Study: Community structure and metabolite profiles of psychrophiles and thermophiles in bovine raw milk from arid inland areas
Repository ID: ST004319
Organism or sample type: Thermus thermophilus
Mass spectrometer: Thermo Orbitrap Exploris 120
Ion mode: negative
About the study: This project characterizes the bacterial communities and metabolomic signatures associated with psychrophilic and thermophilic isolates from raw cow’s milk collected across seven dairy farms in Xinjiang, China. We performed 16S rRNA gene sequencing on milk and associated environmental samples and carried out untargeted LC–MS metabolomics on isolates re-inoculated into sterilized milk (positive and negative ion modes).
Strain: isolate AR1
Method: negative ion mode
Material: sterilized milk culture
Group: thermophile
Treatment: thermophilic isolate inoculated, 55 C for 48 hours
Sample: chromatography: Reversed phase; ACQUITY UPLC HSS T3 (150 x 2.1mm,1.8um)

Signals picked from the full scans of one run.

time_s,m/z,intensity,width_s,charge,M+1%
390,426.2008,8.2e4,8,-,-
390,612.1165,7.6e4,23,-,-
390,151.0152,6.7e4,19,-,-
390,892.1757,6.0e4,5,-,-
390,422.0803,4.3e4,3,-,-
390,410.2477,3.7e4,2,-,-
390,813.3388,6.2e4,5,-,-
390,169.0145,5.4e4,3,-,-
390,349.2413,5.1e4,2,-,-
390,424.4253,4.7e4,2,-,-
391,107.3591,8.7e4,5,-,-
391,843.1557,6.6e4,3,-,-
391,285.2439,5.8e4,5,-,-
391,395.2660,5.5e4,12,-,-
391,125.9291,5.2e4,4,-,-
391,966.2826,4.9e4,2,-,-
391,777.1682,1.4e5,3,-,-
391,870.1741,1.1e5,4,-,-
391,868.6448,7.6e4,7,-,-
391,517.3548,7.3e4,3,-,-
391,600.1506,6.7e4,3,-,-
391,669.0869,6.3e4,13,-,-
391,645.1166,4.8e4,11,-,-
391,810.1980,6.1e4,2,-,-
392,934.1875,1.4e5,3,1,46
392,775.3631,5.3e4,7,-,-
392,623.1203,4.9e4,2,-,-
392,497.3162,1.1e5,1,-,-
392,989.1270,7.3e4,2,-,-
392,244.9858,4.8e4,3,-,-
392,648.4711,4.7e4,3,-,-
392,515.3542,1.1e5,6,-,-
392,209.0672,6.1e4,9,-,-
392,528.1831,4.2e4,3,-,-
392,841.1811,1.6e5,3,-,-
392,463.0958,1.1e5,3,-,-
392,321.1566,6.5e4,2,-,-
392,272.2317,6.1e4,3,-,-
392,829.1800,5.5e4,2,-,-
393,447.0842,1.6e5,43,-,-
393,674.1115,1.1e5,21,-,-
393,445.0857,9.0e4,3,-,-
393,489.2537,8.0e4,10,-,-
393,101.9122,7.6e4,3,-,-
393,224.0282,6.5e4,2,-,-
393,240.0597,5.9e4,3,-,-
393,708.1510,5.8e4,11,-,-
393,701.5338,5.3e4,2,-,-
393,359.0844,5.1e4,5,-,-
393,303.2335,4.9e4,2,-,-
393,730.5781,4.5e4,2,-,-
393,377.2329,4.2e4,3,-,-
393,664.3060,4.2e4,4,-,-
393,837.0665,1.6e5,2,-,-
393,839.0622,1.0e5,2,-,-
393,767.1144,7.0e4,14,-,-
393,111.0203,5.9e4,10,-,-
393,277.1813,4.9e4,2,-,-
393,129.0560,4.4e4,2,-,-
393,607.0902,9.0e4,3,-,-
393,225.0255,5.2e4,2,-,-
393,445.2440,4.7e4,2,-,-
394,109.0248,6.7e4,3,-,-
394,349.2418,4.8e4,1,-,-
394,294.8315,4.6e4,6,-,-
394,664.1619,7.7e4,7,-,-
394,339.2906,7.5e4,5,-,-
394,998.1994,6.4e4,1,-,-
394,611.1623,5.4e4,10,-,-
394,405.2681,5.0e4,2,-,-
394,441.2038,1.6e5,2,-,-
394,905.1927,1.6e5,4,-,-
394,531.4465,8.1e4,2,-,-
394,529.1428,7.6e4,2,-,-
395,716.1598,1.3e5,27,-,-
395,307.1228,9.7e4,4,-,-
395,453.0394,7.9e4,1,-,-
395,897.2063,6.4e4,2,-,-
395,509.1706,6.1e4,4,-,-
395,327.2909,5.9e4,3,-,-
395,733.3626,5.0e4,2,-,-
395,516.3576,4.9e4,3,-,-
395,270.2523,4.6e4,4,-,-
395,901.0829,1.2e5,2,-,-
395,528.1826,5.6e4,6,-,-
395,732.4912,5.2e4,4,-,-
395,675.1123,5.1e4,2,-,-
395,528.4789,4.9e4,2,-,-
395,278.2210,4.5e4,3,-,-
395,969.2048,1.5e5,3,-,-
395,256.2367,1.1e5,25,-,-
395,903.0755,9.7e4,2,-,-
395,728.1741,8.0e4,6,-,-
395,627.5038,5.6e4,2,-,-
395,697.4818,5.0e4,2,-,-
395,633.1693,4.6e4,4,-,-
395,769.1148,7.6e4,20,-,-
395,182.9889,5.8e4,8,-,-
395,187.0978,5.2e4,2,-,-
395,906.1950,4.9e4,4,-,-
395,623.1898,4.8e4,3,-,-
395,121.9999,4.0e4,2,-,-
396,886.1660,1.0e5,2,-,-
396,464.3128,7.8e4,21,-,-
396,965.0870,7.0e4,3,-,-
396,171.1030,4.2e4,3,-,-
396,649.0905,1.6e5,48,-,-
396,297.0477,1.5e5,4,-,-
396,718.1578,6.9e4,9,-,-
396,389.0768,5.2e4,2,-,-
396,738.5087,5.0e4,3,-,-
396,319.2285,1.7e5,4,-,-
396,613.1145,5.4e4,4,-,-
396,348.2759,5.3e4,4,-,-
397,471.3486,1.5e5,3,-,-
397,605.3378,1.3e5,2,-,-
397,845.6761,8.5e4,3,-,-
397,792.1866,8.4e4,6,-,-
397,649.3145,4.8e4,5,-,-
397,551.1957,3.8e4,3,-,-
397,239.1293,8.6e4,18,-,-
397,151.0152,6.6e4,6,-,-
397,616.1433,6.5e4,6,-,-
397,395.3534,4.2e4,3,-,-
397,701.2354,4.2e4,3,-,-
397,137.8921,1.6e5,33,-,-
397,711.1333,4.7e4,2,-,-
397,256.0728,5.4e4,2,-,-
397,277.1815,5.3e4,3,-,-
398,508.2830,5.0e4,4,-,-
398,701.1673,5.0e4,3,-,-
398,708.1512,4.8e4,3,-,-
398,885.5516,4.3e4,3,-,-
398,138.0199,4.9e4,8,-,-
398,907.1892,6.2e4,2,-,-
398,699.1357,4.4e4,4,-,-
399,537.3478,6.0e4,10,-,-
399,213.1864,5.4e4,3,-,-
399,775.0503,5.0e4,3,-,-
399,473.2430,4.2e4,1,-,-
399,700.1698,8.4e4,6,-,-
399,416.3389,7.3e4,2,-,-
399,346.2753,6.5e4,1,-,-
399,841.1804,5.1e4,3,-,-
399,643.3784,5.0e4,6,-,-
399,234.1503,6.8e4,2,-,-
399,169.0145,4.7e4,4,-,-
399,569.3661,3.9e4,1,-,-
399,717.1600,9.2e4,13,-,-
399,533.1407,7.3e4,8,-,-
399,837.0649,6.1e4,4,-,-
399,580.1447,5.1e4,3,-,-
399,745.3922,4.6e4,2,-,-
399,195.9062,4.3e4,5,-,-
400,531.1191,7.0e4,19,-,-
400,658.1915,6.8e4,11,-,-
400,423.1818,6.4e4,3,-,-
400,460.2814,5.5e4,8,-,-
400,641.0922,5.4e4,2,-,-
400,519.3914,5.3e4,3,-,-
400,374.2917,8.2e4,4,-,-
400,283.2283,7.4e4,17,-,-
400,244.9858,4.6e4,4,-,-
400,473.1711,6.8e4,12,-,-
400,509.1707,5.6e4,3,-,-
401,857.1739,6.7e4,1,-,-
401,807.5935,6.2e4,3,-,-
401,657.1933,1.1e5,16,-,-
401,493.3399,1.1e5,6,1,45
401,920.2118,1.1e5,5,-,-
401,367.1801,1.0e5,2,-,-
401,477.1298,7.5e4,9,-,-
401,693.1353,6.8e4,15,-,-
401,520.1782,1.5e5,43,1,50
401,901.0810,1.1e5,4,-,-
401,701.5347,6.6e4,8,-,-
401,646.2951,5.7e4,3,-,-
401,671.0832,5.3e4,7,-,-
401,744.5558,4.7e4,2,-,-
402,921.1882,1.4e5,4,-,-
402,641.2009,9.6e4,8,-,-
402,849.6503,6.7e4,4,-,-
402,403.1686,1.4e5,2,-,-
402,395.2446,1.1e5,2,-,-
402,985.7022,8.7e4,3,-,-
402,443.3497,1.3e5,13,-,-
402,311.2233,1.3e5,5,-,-
402,953.6951,1.2e5,7,-,-
402,211.0467,1.1e5,2,-,-
402,681.4808,9.8e4,5,-,-
402,965.0891,7.4e4,3,-,-
402,709.3255,5.2e4,4,-,-
403,150.0093,1.1e5,2,-,-
403,151.0066,8.9e4,3,-,-
403,957.7389,8.1e4,2,-,-
403,889.6833,7.1e4,4,-,-
403,922.6930,6.5e4,2,-,-
403,618.4420,1.2e5,3,-,-
403,323.1720,1.4e5,3,-,-
403,145.0509,9.3e4,2,-,-
